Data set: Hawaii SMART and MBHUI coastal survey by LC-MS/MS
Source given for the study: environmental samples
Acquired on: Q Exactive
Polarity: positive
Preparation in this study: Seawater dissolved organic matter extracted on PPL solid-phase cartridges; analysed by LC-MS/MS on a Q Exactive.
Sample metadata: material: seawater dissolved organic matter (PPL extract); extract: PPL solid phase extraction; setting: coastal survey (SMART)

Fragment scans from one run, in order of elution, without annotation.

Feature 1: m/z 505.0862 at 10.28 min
[91.0580, 40]; [149.0449, 22]; [167.0555, 27]; [344.9766, 3]
[400.9845, 15]; [402.9641, 17]; [418.9953, 100]; [489.0562, 3]

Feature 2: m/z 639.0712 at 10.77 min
[91.0580, 49]; [149.0450, 66]; [167.0555, 95]; [239.0947, 11]
[299.0620, 10]; [400.9840, 5]; [402.9625, 5]; [418.9954, 26]
[460.9507, 11]; [478.9605, 5]; [518.9384, 10]; [534.9704, 100]
[536.9505, 6]; [552.9810, 31]

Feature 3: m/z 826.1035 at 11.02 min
[91.0579, 100]; [149.0449, 44]; [167.0554, 69]; [225.0434, 26]
[285.0098, 13]; [299.0614, 40]; [344.9768, 35]; [359.0283, 30]
[418.9948, 24]; [475.0012, 10]; [534.9692, 35]; [552.9789, 10]
[668.9564, 52]; [757.0284, 20]

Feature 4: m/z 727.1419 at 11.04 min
[91.0579, 95]; [149.0449, 55]; [167.0555, 77]; [221.0843, 29]
[225.0429, 26]; [239.0949, 57]; [285.0097, 25]; [299.0616, 75]
[344.9765, 20]; [355.0702, 23]; [400.9847, 16]; [418.9952, 100]
[460.9513, 17]; [534.9697, 18]

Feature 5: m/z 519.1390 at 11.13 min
[91.0580, 22]; [149.0450, 23]; [167.0555, 34]; [221.0844, 4]
[223.0638, 3]; [225.0432, 5]; [239.0954, 7]; [266.9991, 3]
[281.0510, 15]; [283.0304, 13]; [299.0618, 100]; [344.9766, 22]
[359.0282, 8]; [415.0363, 7]

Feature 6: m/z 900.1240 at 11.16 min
[91.0580, 100]; [149.0451, 30]; [167.0554, 47]; [223.0640, 13]
[225.0437, 20]; [239.0956, 15]; [299.0618, 36]; [344.9770, 42]
[359.0295, 14]; [415.0378, 36]; [418.9951, 25]; [460.9524, 15]
[534.9688, 19]; [608.9904, 21]

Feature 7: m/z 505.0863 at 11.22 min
[91.0579, 44]; [149.0449, 22]; [167.0555, 29]; [344.9752, 3]
[400.9841, 15]; [402.9637, 20]; [418.9951, 100]; [489.0571, 3]

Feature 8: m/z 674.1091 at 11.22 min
[91.0579, 31]; [149.0449, 35]; [167.0554, 61]; [223.0637, 100]
[225.0429, 93]; [227.0223, 23]; [239.0946, 7]; [299.0618, 7]
[417.0162, 12]; [418.9953, 28]; [460.9513, 8]; [534.9702, 72]
[552.9811, 22]; [623.0410, 22]

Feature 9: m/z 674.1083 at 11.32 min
[91.0578, 46]; [149.0448, 50]; [167.0554, 87]; [223.0636, 59]
[225.0428, 54]; [227.0224, 14]; [239.0946, 11]; [299.0609, 10]
[418.9953, 33]; [460.9510, 11]; [518.9377, 7]; [534.9700, 100]
[552.9810, 32]; [623.0409, 30]

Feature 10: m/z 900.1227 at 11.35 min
[91.0579, 100]; [149.0449, 42]; [167.0555, 49]; [225.0432, 25]
[239.0945, 18]; [299.0620, 27]; [344.9758, 26]; [359.0281, 10]
[415.0349, 14]; [418.9957, 18]; [460.9499, 14]; [534.9706, 12]
[608.9897, 21]; [742.9684, 14]

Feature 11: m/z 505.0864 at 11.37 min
[91.0579, 40]; [149.0449, 21]; [167.0556, 28]; [250.1791, 2]
[344.9791, 2]; [400.9838, 16]; [402.9641, 19]; [418.9953, 100]
[489.0561, 4]

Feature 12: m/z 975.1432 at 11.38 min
[91.0579, 100]; [149.0449, 46]; [167.0555, 56]; [221.0848, 10]
[225.0425, 20]; [239.0941, 21]; [299.0621, 31]; [300.0637, 11]
[344.9763, 30]; [345.9780, 16]; [359.0283, 11]; [418.9958, 32]
[419.9956, 33]; [461.9514, 10]

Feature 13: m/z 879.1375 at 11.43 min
[91.0579, 100]; [149.0451, 60]; [167.0553, 87]; [221.0838, 22]
[225.0433, 26]; [239.0950, 50]; [285.0113, 14]; [299.0619, 39]
[344.9755, 26]; [359.0306, 16]; [415.0390, 19]; [418.9957, 51]
[460.9514, 11]; [534.9708, 30]

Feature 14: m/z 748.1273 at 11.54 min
[91.0579, 81]; [149.0449, 29]; [167.0555, 43]; [223.0637, 26]
[225.0429, 41]; [227.0224, 10]; [239.0952, 17]; [281.0504, 14]
[299.0619, 100]; [418.9957, 11]; [475.0041, 19]; [491.0339, 16]
[534.9714, 21]; [608.9891, 23]

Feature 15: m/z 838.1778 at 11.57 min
[91.0578, 100]; [149.0448, 32]; [167.0554, 51]; [223.0636, 71]
[225.0429, 45]; [285.0104, 27]; [299.0618, 74]; [344.9759, 48]
[355.0699, 75]; [359.0294, 26]; [400.9856, 20]; [415.0364, 49]
[418.9947, 99]; [489.0550, 56]

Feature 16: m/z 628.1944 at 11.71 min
[91.0580, 74]; [149.0450, 26]; [167.0556, 31]; [223.0638, 46]
[225.0431, 37]; [268.9780, 14]; [285.0097, 44]; [299.0619, 71]
[355.0701, 74]; [357.0126, 16]; [359.0286, 80]; [371.1017, 18]
[445.0837, 100]; [475.0034, 15]

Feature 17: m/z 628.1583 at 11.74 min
[91.0579, 77]; [149.0450, 22]; [167.0555, 32]; [223.0636, 51]
[225.0431, 40]; [268.9789, 12]; [285.0097, 45]; [299.0616, 67]
[355.0700, 78]; [357.0128, 13]; [359.0287, 79]; [371.1029, 18]
[445.0835, 100]; [475.0036, 13]

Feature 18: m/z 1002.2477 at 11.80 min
[91.0579, 100]; [149.0448, 51]; [167.0554, 72]; [225.0432, 27]
[239.0949, 42]; [285.0093, 40]; [299.0618, 81]; [344.9771, 25]
[355.0699, 85]; [359.0291, 51]; [415.0368, 21]; [418.9962, 51]
[475.0033, 21]; [489.0540, 24]

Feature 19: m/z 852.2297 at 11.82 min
[91.0578, 55]; [167.0553, 14]; [223.0638, 64]; [225.0431, 43]
[227.0229, 11]; [268.9793, 10]; [281.0518, 13]; [285.0098, 40]
[299.0620, 79]; [355.0699, 100]; [359.0286, 54]; [371.1013, 22]
[373.0803, 17]; [429.0876, 36]

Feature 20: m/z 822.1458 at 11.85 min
[91.0579, 100]; [149.0449, 30]; [167.0555, 54]; [223.0637, 20]
[225.0430, 34]; [239.0952, 19]; [285.0095, 38]; [299.0617, 75]
[355.0702, 57]; [418.9959, 13]; [460.9514, 28]; [478.9628, 14]
[534.9706, 25]; [549.0232, 20]

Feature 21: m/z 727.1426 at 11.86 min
[91.0580, 88]; [149.0449, 51]; [167.0556, 71]; [221.0844, 31]
[225.0434, 28]; [239.0951, 60]; [285.0097, 21]; [299.0617, 100]
[344.9769, 21]; [355.0703, 18]; [400.9851, 15]; [418.9953, 100]
[460.9507, 18]; [534.9708, 20]

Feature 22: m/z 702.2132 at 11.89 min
[91.0579, 83]; [149.0449, 17]; [167.0554, 26]; [223.0636, 46]
[225.0429, 39]; [268.9783, 19]; [281.0508, 11]; [285.0095, 65]
[299.0616, 73]; [355.0699, 100]; [359.0283, 68]; [371.1011, 28]
[373.0804, 12]; [429.0886, 32]

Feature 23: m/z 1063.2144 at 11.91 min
[91.0579, 100]; [149.0453, 37]; [167.0557, 68]; [225.0428, 14]
[239.0946, 23]; [285.0094, 18]; [299.0616, 29]; [300.0618, 14]
[344.9763, 14]; [355.0697, 26]; [359.0281, 22]; [418.9945, 24]
[419.9956, 18]; [475.0042, 13]

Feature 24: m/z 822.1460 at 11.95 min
[91.0579, 100]; [149.0450, 39]; [167.0556, 59]; [223.0635, 27]
[225.0428, 33]; [239.0951, 19]; [285.0097, 31]; [299.0619, 77]
[355.0703, 57]; [418.9942, 13]; [460.9507, 32]; [478.9618, 12]
[534.9709, 24]; [549.0231, 23]

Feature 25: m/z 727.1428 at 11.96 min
[91.0579, 92]; [149.0449, 54]; [167.0555, 72]; [221.0845, 25]
[225.0429, 28]; [239.0950, 61]; [285.0095, 23]; [299.0618, 83]
[344.9755, 20]; [355.0704, 19]; [400.9853, 16]; [418.9953, 100]
[460.9507, 20]; [534.9703, 21]

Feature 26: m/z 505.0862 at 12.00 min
[91.0579, 47]; [149.0448, 20]; [167.0556, 32]; [400.9854, 13]
[402.9630, 19]; [418.9953, 100]; [468.9100, 2]; [489.0520, 3]

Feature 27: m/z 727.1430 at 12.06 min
[91.0580, 85]; [149.0449, 47]; [167.0556, 63]; [221.0842, 29]
[225.0426, 23]; [239.0948, 55]; [285.0100, 21]; [299.0617, 69]
[344.9774, 18]; [355.0701, 22]; [418.9952, 100]; [460.9516, 18]
[489.0556, 24]; [534.9703, 28]

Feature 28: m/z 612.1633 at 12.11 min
[91.0581, 9]; [223.0637, 29]; [225.0431, 25]; [227.0227, 7]
[268.9787, 3]; [281.0511, 16]; [283.0300, 6]; [285.0095, 10]
[297.0819, 13]; [299.0618, 100]; [355.0700, 39]; [373.0810, 6]

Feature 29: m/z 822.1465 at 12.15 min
[91.0579, 100]; [149.0450, 44]; [167.0555, 65]; [221.0845, 16]
[225.0429, 15]; [239.0950, 29]; [299.0617, 32]; [344.9766, 46]
[359.0282, 17]; [415.0367, 34]; [418.9953, 43]; [460.9512, 20]
[489.0558, 12]; [594.9371, 14]

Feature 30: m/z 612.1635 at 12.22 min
[91.0579, 12]; [223.0639, 28]; [225.0429, 26]; [227.0222, 8]
[268.9787, 3]; [281.0510, 13]; [283.0303, 6]; [285.0092, 14]
[297.0823, 9]; [299.0617, 100]; [355.0700, 37]; [373.0806, 4]

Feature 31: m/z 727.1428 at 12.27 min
[91.0580, 88]; [149.0447, 47]; [167.0555, 78]; [221.0845, 33]
[225.0435, 24]; [239.0946, 69]; [285.0091, 23]; [299.0620, 66]
[344.9770, 25]; [355.0718, 19]; [400.9856, 18]; [418.9947, 100]
[460.9502, 21]; [534.9715, 22]

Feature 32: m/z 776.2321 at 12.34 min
[91.0579, 60]; [149.0448, 19]; [167.0554, 23]; [223.0635, 32]
[225.0428, 26]; [268.9782, 17]; [281.0508, 15]; [285.0095, 58]
[299.0616, 83]; [355.0698, 100]; [359.0282, 58]; [371.1010, 25]
[373.0805, 8]; [429.0887, 23]

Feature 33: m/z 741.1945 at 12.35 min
[91.0580, 29]; [149.0451, 15]; [167.0554, 30]; [221.0847, 8]
[225.0428, 12]; [239.0944, 16]; [281.0515, 17]; [283.0298, 10]
[285.0103, 9]; [299.0618, 100]; [344.9760, 19]; [355.0708, 7]
[359.0288, 34]; [415.0365, 9]

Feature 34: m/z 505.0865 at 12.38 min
[91.0579, 38]; [149.0451, 18]; [167.0555, 29]; [224.2009, 6]
[344.9762, 2]; [400.9843, 17]; [402.9641, 17]; [418.9953, 100]
[489.0553, 3]

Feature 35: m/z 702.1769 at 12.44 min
[91.0580, 100]; [149.0449, 32]; [167.0555, 40]; [184.0742, 21]
[223.0643, 21]; [225.0444, 24]; [239.0949, 23]; [285.0095, 45]
[299.0620, 62]; [344.9770, 24]; [355.0706, 60]; [359.0282, 75]
[415.0360, 26]; [445.0836, 82]

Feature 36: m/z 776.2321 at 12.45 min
[91.0579, 65]; [149.0450, 16]; [167.0554, 23]; [223.0637, 33]
[225.0429, 23]; [268.9782, 15]; [281.0509, 14]; [285.0096, 58]
[299.0617, 86]; [303.0200, 11]; [355.0700, 100]; [359.0284, 59]
[371.1011, 24]; [429.0887, 23]

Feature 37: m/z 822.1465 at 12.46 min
[91.0579, 100]; [149.0449, 49]; [167.0555, 72]; [221.0845, 16]
[225.0426, 18]; [239.0949, 36]; [299.0617, 38]; [344.9762, 27]
[415.0367, 15]; [418.9949, 28]; [460.9508, 24]; [478.9634, 12]
[549.0236, 15]; [594.9377, 14]

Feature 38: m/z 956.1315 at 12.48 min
[91.0579, 100]; [149.0449, 26]; [167.0556, 47]; [225.0423, 14]
[239.0951, 14]; [299.0616, 23]; [344.9763, 71]; [400.9850, 9]
[415.0372, 41]; [418.9955, 65]; [475.0036, 12]; [489.0554, 14]
[491.0353, 9]; [534.9670, 13]

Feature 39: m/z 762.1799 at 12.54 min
[91.0579, 100]; [149.0450, 42]; [167.0556, 69]; [225.0428, 26]
[239.0952, 35]; [285.0092, 20]; [299.0620, 60]; [344.9760, 35]
[355.0701, 32]; [359.0279, 21]; [415.0364, 21]; [418.9959, 69]
[445.0837, 33]; [489.0554, 19]

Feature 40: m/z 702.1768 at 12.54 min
[91.0579, 100]; [149.0451, 42]; [167.0555, 62]; [184.0736, 21]
[223.0643, 19]; [225.0421, 23]; [239.0945, 33]; [299.0616, 65]
[344.9762, 33]; [355.0706, 36]; [359.0284, 59]; [415.0358, 39]
[445.0837, 67]; [460.9494, 28]

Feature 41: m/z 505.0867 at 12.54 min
[91.0580, 47]; [149.0452, 22]; [167.0554, 32]; [206.2505, 2]
[224.2004, 14]; [225.0430, 3]; [254.8484, 3]; [400.9860, 13]
[402.9645, 22]; [403.2346, 3]; [418.9952, 100]; [456.8512, 3]
[477.6732, 3]; [489.0550, 4]

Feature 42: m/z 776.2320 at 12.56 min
[91.0579, 72]; [149.0450, 19]; [167.0556, 23]; [223.0636, 31]
[225.0428, 28]; [268.9781, 17]; [281.0509, 15]; [285.0096, 64]
[299.0618, 97]; [355.0699, 100]; [359.0283, 66]; [371.1013, 24]
[373.0804, 12]; [429.0887, 23]

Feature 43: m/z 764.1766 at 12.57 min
[91.0579, 78]; [149.0450, 22]; [167.0555, 29]; [223.0637, 43]
[225.0429, 47]; [227.0216, 13]; [281.0509, 16]; [285.0091, 29]
[299.0615, 100]; [344.9761, 31]; [355.0700, 39]; [359.0287, 33]
[415.0364, 33]; [418.9954, 23]

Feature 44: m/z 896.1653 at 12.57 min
[91.0579, 100]; [149.0449, 50]; [167.0555, 67]; [221.0843, 17]
[225.0430, 17]; [239.0950, 35]; [299.0617, 32]; [344.9764, 56]
[355.0700, 19]; [359.0285, 25]; [415.0365, 48]; [418.9952, 86]
[489.0557, 27]; [534.9702, 26]

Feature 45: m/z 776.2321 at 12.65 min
[91.0579, 71]; [149.0451, 18]; [167.0555, 24]; [223.0637, 30]
[225.0427, 29]; [268.9781, 20]; [281.0503, 13]; [285.0096, 62]
[299.0617, 93]; [355.0700, 100]; [359.0287, 59]; [371.1019, 22]
[373.0801, 11]; [429.0890, 21]

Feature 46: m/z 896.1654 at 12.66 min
[91.0579, 100]; [149.0449, 59]; [167.0555, 78]; [221.0844, 17]
[225.0428, 21]; [239.0949, 38]; [285.0096, 13]; [299.0617, 38]
[344.9764, 46]; [359.0284, 23]; [400.9839, 12]; [415.0366, 25]
[418.9951, 65]; [534.9701, 25]

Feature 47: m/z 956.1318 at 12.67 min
[91.0579, 100]; [149.0448, 36]; [167.0557, 54]; [221.0847, 13]
[225.0432, 14]; [239.0948, 22]; [299.0619, 26]; [344.9764, 48]
[415.0370, 30]; [418.9959, 56]; [460.9505, 11]; [489.0519, 9]
[534.9680, 14]; [594.9351, 11]

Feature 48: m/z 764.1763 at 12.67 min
[91.0580, 86]; [149.0448, 26]; [167.0556, 43]; [223.0636, 39]
[225.0426, 49]; [239.0954, 11]; [285.0094, 17]; [299.0616, 100]
[344.9766, 24]; [355.0698, 35]; [359.0287, 36]; [415.0364, 26]
[418.9954, 41]; [420.9932, 15]

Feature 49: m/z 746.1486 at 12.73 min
[91.0580, 19]; [167.0558, 6]; [184.0733, 6]; [223.0636, 37]
[225.0426, 38]; [227.0219, 9]; [281.0512, 16]; [283.0300, 9]
[297.0833, 7]; [299.0618, 100]; [344.9768, 17]; [415.0361, 21]
[418.9944, 32]; [489.0545, 24]

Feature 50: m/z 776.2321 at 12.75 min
[91.0579, 91]; [149.0449, 22]; [167.0554, 25]; [223.0635, 36]
[225.0428, 32]; [264.2682, 12]; [268.9781, 22]; [281.0514, 14]
[285.0096, 73]; [299.0616, 100]; [355.0699, 97]; [359.0282, 73]
[371.1011, 21]; [429.0883, 23]

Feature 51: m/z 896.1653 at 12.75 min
[91.0579, 100]; [149.0449, 62]; [167.0555, 74]; [221.0844, 19]
[225.0429, 18]; [239.0949, 39]; [299.0619, 34]; [344.9764, 42]
[359.0284, 21]; [400.9841, 14]; [415.0367, 33]; [418.9952, 86]
[489.0557, 21]; [534.9711, 24]

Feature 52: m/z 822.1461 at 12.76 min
[91.0579, 100]; [149.0450, 47]; [167.0555, 77]; [223.0645, 12]
[225.0432, 31]; [239.0950, 42]; [299.0615, 43]; [344.9763, 18]
[418.9969, 17]; [460.9510, 22]; [478.9601, 14]; [534.9698, 13]
[549.0208, 14]; [594.9362, 14]

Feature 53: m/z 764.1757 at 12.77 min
[91.0579, 64]; [149.0448, 23]; [167.0555, 25]; [223.0637, 53]
[225.0429, 59]; [227.0225, 14]; [281.0503, 16]; [285.0086, 19]
[299.0617, 100]; [344.9759, 30]; [355.0696, 33]; [359.0290, 41]
[415.0364, 37]; [418.9955, 39]

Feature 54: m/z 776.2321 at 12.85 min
[91.0579, 59]; [149.0447, 17]; [167.0554, 27]; [223.0635, 28]
[225.0434, 25]; [264.2687, 18]; [268.9787, 13]; [281.0508, 15]
[285.0099, 57]; [299.0618, 89]; [355.0699, 100]; [359.0282, 50]
[371.1015, 22]; [429.0883, 23]

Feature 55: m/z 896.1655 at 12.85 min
[91.0579, 100]; [149.0449, 65]; [167.0555, 84]; [221.0845, 20]
[225.0429, 26]; [239.0950, 48]; [299.0620, 43]; [344.9765, 40]
[359.0284, 20]; [415.0365, 27]; [418.9953, 92]; [460.9512, 15]
[489.0549, 18]; [534.9702, 34]

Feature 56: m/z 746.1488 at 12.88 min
[91.0578, 44]; [149.0446, 12]; [167.0560, 14]; [223.0634, 50]
[225.0426, 63]; [227.0223, 18]; [281.0500, 13]; [297.0820, 11]
[299.0615, 100]; [312.8364, 9]; [344.9764, 26]; [415.0371, 36]
[418.9954, 54]; [489.0558, 27]

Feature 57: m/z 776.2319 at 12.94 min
[91.0579, 79]; [149.0449, 28]; [167.0552, 27]; [223.0638, 35]
[225.0430, 24]; [264.2688, 46]; [268.9789, 16]; [281.0513, 19]
[285.0096, 58]; [299.0619, 100]; [355.0699, 94]; [359.0290, 63]
[371.1018, 26]; [429.0887, 28]

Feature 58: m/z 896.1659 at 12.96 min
[91.0579, 100]; [149.0450, 70]; [167.0555, 87]; [221.0846, 22]
[225.0432, 22]; [239.0950, 45]; [299.0617, 43]; [344.9763, 32]
[400.9850, 15]; [415.0371, 25]; [418.9952, 81]; [460.9511, 17]
[489.0554, 19]; [534.9700, 32]

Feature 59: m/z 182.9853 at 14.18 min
[90.9482, 7]; [95.0496, 2]; [95.0860, 3]; [113.9640, 100]
[123.0806, 4]; [131.9744, 31]; [137.0961, 3]; [141.9587, 16]
[155.9749, 3]; [159.9692, 13]; [165.0907, 2]; [177.9566, 2]

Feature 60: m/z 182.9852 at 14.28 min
[81.0707, 3]; [90.9482, 8]; [95.0496, 3]; [95.0861, 4]
[109.1016, 3]; [113.9640, 100]; [123.0443, 3]; [123.0807, 6]
[131.9743, 34]; [137.0961, 5]; [141.9586, 18]; [155.9746, 4]
[159.9692, 16]; [165.0914, 4]
